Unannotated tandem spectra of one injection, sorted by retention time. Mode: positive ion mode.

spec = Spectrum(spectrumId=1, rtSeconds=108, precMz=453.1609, ms2=[(105.0353,11),(120.0689,11),(151.0381,14),(159.0779,12),(165.0657,11),(211.0620,11),(253.1059,14),(255.1151,13),(262.1028,19),(267.1315,21),(269.1081,11),(277.1303,100),(278.1351,23),(280.0841,13),(283.1166,12),(317.1828,13),(319.1606,12),(453.1614,33)])

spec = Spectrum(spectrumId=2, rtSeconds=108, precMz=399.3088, ms2=[(105.0312,16),(120.0842,16),(139.0715,15),(186.1122,15),(199.0762,24),(211.1739,18),(221.0769,15),(223.1012,16),(225.1112,34),(232.0984,23),(241.1058,28),(244.0947,18),(265.1078,17),(265.1384,35),(267.1597,23),(313.0680,15),(379.1544,18),(399.3054,100)])

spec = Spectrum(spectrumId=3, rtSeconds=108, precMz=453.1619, ms2=[(139.0402,16),(145.0517,12),(157.0860,14),(190.1422,17),(211.0660,13),(225.1089,14),(240.1167,14),(251.1298,13),(252.1313,16),(261.0966,34),(262.1026,15),(263.1089,19),(267.1215,22),(277.1306,88),(278.1317,24),(291.0899,16),(319.1240,12),(453.1595,100)])

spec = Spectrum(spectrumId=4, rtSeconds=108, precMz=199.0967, ms2=[(105.0720,39),(111.0123,28),(111.0793,29),(114.9787,24),(123.0365,34),(135.0780,25),(138.0923,34),(138.1282,24),(139.0797,41),(153.0912,32),(155.0666,34),(155.1123,32),(181.0841,32),(181.1259,25),(182.0850,25),(183.0305,31),(183.1112,25),(199.0946,100)])

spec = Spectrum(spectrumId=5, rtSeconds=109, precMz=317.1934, ms2=[(105.0332,15),(109.0770,14),(114.1000,14),(151.0210,13),(151.0968,14),(153.0949,18),(157.0834,100),(158.0849,37),(177.0132,21),(182.0836,14),(183.1038,32),(184.1032,15),(208.9983,17),(254.0873,15),(257.2293,14),(268.0491,14),(298.0739,14),(315.1303,18)])

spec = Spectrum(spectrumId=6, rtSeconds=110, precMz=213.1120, ms2=[(105.0323,34),(109.0645,39),(109.1040,40),(120.0631,35),(121.1058,34),(135.0798,35),(151.1211,47),(153.0746,32),(155.0718,32),(163.1124,40),(169.0856,34),(175.0297,37),(175.0981,36),(195.1001,37),(196.1038,34),(197.1279,35),(200.0460,37),(213.1140,100)])

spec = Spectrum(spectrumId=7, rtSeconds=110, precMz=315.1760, ms2=[(96.0921,7),(97.0631,13),(114.0928,8),(125.0647,8),(133.1069,7),(157.0831,100),(158.0855,9),(179.0343,7),(180.0621,8),(181.0838,17),(194.1239,8),(197.0487,9),(211.0033,7),(212.1655,7),(229.1126,7),(254.1157,7),(263.1053,9),(281.1063,9)])

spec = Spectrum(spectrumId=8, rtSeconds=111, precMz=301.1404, ms2=[(97.0298,37),(105.0352,50),(108.0413,36),(145.0564,31),(173.0496,34),(180.0705,39),(181.0696,36),(182.0598,34),(198.0211,45),(207.1085,37),(208.1054,44),(223.0983,44),(239.0550,43),(254.0904,33),(257.2532,36),(268.0778,33),(299.1499,51),(301.1380,100)])

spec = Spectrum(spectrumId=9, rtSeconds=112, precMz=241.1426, ms2=[(83.0236,53),(107.0867,39),(125.0980,41),(149.0971,38),(151.1089,37),(153.0923,55),(155.0682,36),(170.1434,51),(171.0392,50),(180.0644,100),(181.0563,71),(181.0839,42),(183.0746,49),(189.0636,38),(201.0257,40),(202.0856,44),(207.1381,76),(223.0976,98)])

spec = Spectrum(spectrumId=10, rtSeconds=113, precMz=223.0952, ms2=[(103.0703,10),(105.0339,12),(107.0497,9),(109.0999,10),(111.0794,12),(130.0558,11),(147.0795,9),(147.1133,11),(159.1205,10),(163.0744,9),(165.0580,10),(190.1586,13),(194.9975,11),(203.0915,11),(207.0988,11),(207.1184,10),(207.1417,10),(223.0960,100)])

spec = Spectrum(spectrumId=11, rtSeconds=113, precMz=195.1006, ms2=[(76.0417,78),(109.1061,58),(117.0923,61),(118.0969,92),(138.0659,71),(138.0855,74),(144.0598,72),(149.0438,73),(154.0533,71),(166.0710,77),(167.9753,58),(170.9769,100),(173.0471,69),(174.0737,60),(177.0608,100),(177.0873,57),(179.0663,57),(180.0706,87)])

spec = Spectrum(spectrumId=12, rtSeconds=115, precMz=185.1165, ms2=[(86.0946,24),(109.0641,32),(117.0373,23),(123.0850,23),(124.9713,22),(127.0677,29),(129.0330,24),(129.0940,23),(149.0963,40),(154.0729,22),(155.0715,26),(155.1061,23),(166.0804,26),(167.1066,42),(168.0829,22),(174.0747,29),(176.0411,24),(185.1178,100)])

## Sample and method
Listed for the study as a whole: Homo sapiens, environmental samples
Mass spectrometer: maXis
Preparation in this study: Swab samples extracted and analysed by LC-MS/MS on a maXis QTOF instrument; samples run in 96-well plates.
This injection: material: house floor surface
Title: Amazon skin and environmental samples
